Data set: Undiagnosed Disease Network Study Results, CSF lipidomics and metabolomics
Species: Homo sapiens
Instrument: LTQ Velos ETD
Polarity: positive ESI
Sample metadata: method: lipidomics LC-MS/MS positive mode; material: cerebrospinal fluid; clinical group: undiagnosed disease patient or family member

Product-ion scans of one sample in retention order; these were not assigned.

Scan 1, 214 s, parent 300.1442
top (50-100%) | 282.0760, 283.1780
high (20-50%) | 86.0731, 123.0959, 240.2072, 268.2237
mid (5-20%) | 114.1221, 124.0715, 127.9966, 131.9577, 150.0430, 151.1558, 159.1743, 165.9960, 168.1668, 169.2146, 177.1811, 191.8332, 194.1715, 205.1499, 209.2158, 222.1684, 227.0645, 228.0206, 237.2311, 238.1428, 239.2183, 241.1704, 244.2499, 253.2062, 258.1965, 259.0072, 264.1675, 265.2647, 270.2470, 291.2022

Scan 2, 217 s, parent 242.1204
top (50-100%) | 214.0503, 224.1292, 225.1842
high (20-50%) | 182.2192, 185.9974
mid (5-20%) | 95.0750, 123.0990, 143.1864, 150.1388, 151.1839, 152.9292, 155.0595, 159.1523, 167.1678, 168.9345, 195.8838, 198.2118, 200.2289, 205.2416, 207.1592
low (0-5%) | 98.1069, 124.1123, 125.0989, 128.1180, 156.9829, 161.1397, 168.0790, 183.1985, 183.9334, 197.2114, 201.0735, 213.2209

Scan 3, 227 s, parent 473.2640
top (50-100%) | 413.0702, 413.7932, 431.6941, 455.2628, 458.0877
high (20-50%) | 281.2292, 325.3565, 353.2263, 371.3233, 386.2938, 388.0513, 415.3178, 417.2133, 426.3727, 436.5293, 441.2661, 456.0911, 458.9472
mid (5-20%) | 123.0888, 255.0327, 267.0972, 306.9705, 342.0679, 355.2535, 357.2156, 375.3359, 378.4202, 399.2614, 401.1310, 420.4084, 430.3402, 437.3464, 438.2061, 440.2759, 450.7779, 454.2183

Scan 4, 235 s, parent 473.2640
top (50-100%) | 283.3139, 455.2593, 456.2859
high (20-50%) | 175.2017, 269.2163, 329.0992, 337.1177, 353.1918, 357.1913, 369.3432, 371.2994, 374.7718, 412.8203, 415.2025, 417.2387, 429.2879, 431.7673, 437.2730, 440.4710, 454.2667, 461.0396
mid (5-20%) | 129.0781, 184.1506, 248.1662, 253.1345, 265.1539, 291.1834, 311.2840, 373.3107, 388.3036, 399.2792, 402.2489, 409.2510, 410.3521, 411.4952, 441.4697

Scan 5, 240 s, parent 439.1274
top (50-100%) | 194.9999, 313.1098
high (20-50%) | 383.0436
mid (5-20%) | 283.0808
low (0-5%) | 164.9101, 179.0727, 209.0463, 245.0514, 257.0333, 259.1057, 297.0398, 313.9317, 327.1312, 409.0272, 421.3299

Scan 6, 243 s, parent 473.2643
top (50-100%) | 415.2055, 453.4431, 455.1986
high (20-50%) | 213.1970, 230.0919, 267.0912, 343.2479, 353.1983, 355.2417, 357.4397, 371.2251, 397.3128, 413.2754, 414.0569, 451.2324, 456.0658
mid (5-20%) | 127.0053, 161.0721, 228.0985, 239.0620, 280.1951, 282.2814, 283.2139, 285.1934, 327.1605, 341.3125, 354.2222, 358.2881, 361.1865, 423.4804, 427.4404, 431.0995, 432.2043, 437.0693, 459.2002, 464.3379

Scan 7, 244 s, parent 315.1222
top (50-100%) | 148.9762
high (20-50%) | 187.1384, 254.3125, 297.2834
mid (5-20%) | 229.1627, 241.1249, 269.2820
low (0-5%) | 145.1818, 147.0912, 153.1594, 192.1637, 198.9654, 199.8018, 209.0399, 224.2181, 231.9685, 255.2181, 259.0576, 265.2021, 273.1684, 279.2266, 279.9203, 313.1098

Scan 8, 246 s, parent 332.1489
top (50-100%) | 315.0810
mid (5-20%) | 149.0487, 314.1845
low (0-5%) | 138.0034, 176.1304, 200.1976, 229.8173, 233.2616, 272.1804, 274.2944, 286.1653, 292.0218, 296.2988, 297.3137, 300.2415, 302.2420

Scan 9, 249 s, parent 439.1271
top (50-100%) | 313.0806
high (20-50%) | 194.9716, 382.9990
mid (5-20%) | 283.0378
low (0-5%) | 164.9354, 179.0408, 208.9444, 245.1058, 257.0240, 259.0877, 327.2175, 409.1785, 421.1431

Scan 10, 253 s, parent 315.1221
top (50-100%) | 149.1160
high (20-50%) | 297.1511
mid (5-20%) | 92.0841, 126.1354, 158.1834, 161.1308, 167.1067, 187.1138, 204.9666, 207.2293, 229.1365, 241.0324, 254.2495, 259.1617, 273.3370, 283.2451
low (0-5%) | 109.0549, 129.0845, 153.9780, 226.1728, 242.2556, 265.1025, 269.2332, 271.8519, 281.2184, 285.1680

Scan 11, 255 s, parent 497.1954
top (50-100%) | 195.0418, 440.1318, 441.1333, 497.1968
high (20-50%) | 196.0451, 197.0462, 314.1233, 370.1855, 371.1884
mid (5-20%) | 127.0155, 165.0311, 179.0470, 181.0262, 182.0296, 183.0309, 283.1097, 284.1127, 313.1197, 315.1255, 369.1826, 439.1280
low (0-5%) | 166.0348, 175.0141, 180.0502, 189.0309, 209.0579, 210.0614, 211.0619, 227.0466, 228.0503, 245.0940, 246.0973, 247.0991, 285.1150, 384.0692, 385.0703

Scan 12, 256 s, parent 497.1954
top (50-100%) | 440.1620, 441.1145
high (20-50%) | 439.2216
mid (5-20%) | 370.2020, 371.2242
low (0-5%) | 195.0598, 196.0615, 197.0963, 314.1331, 369.1887
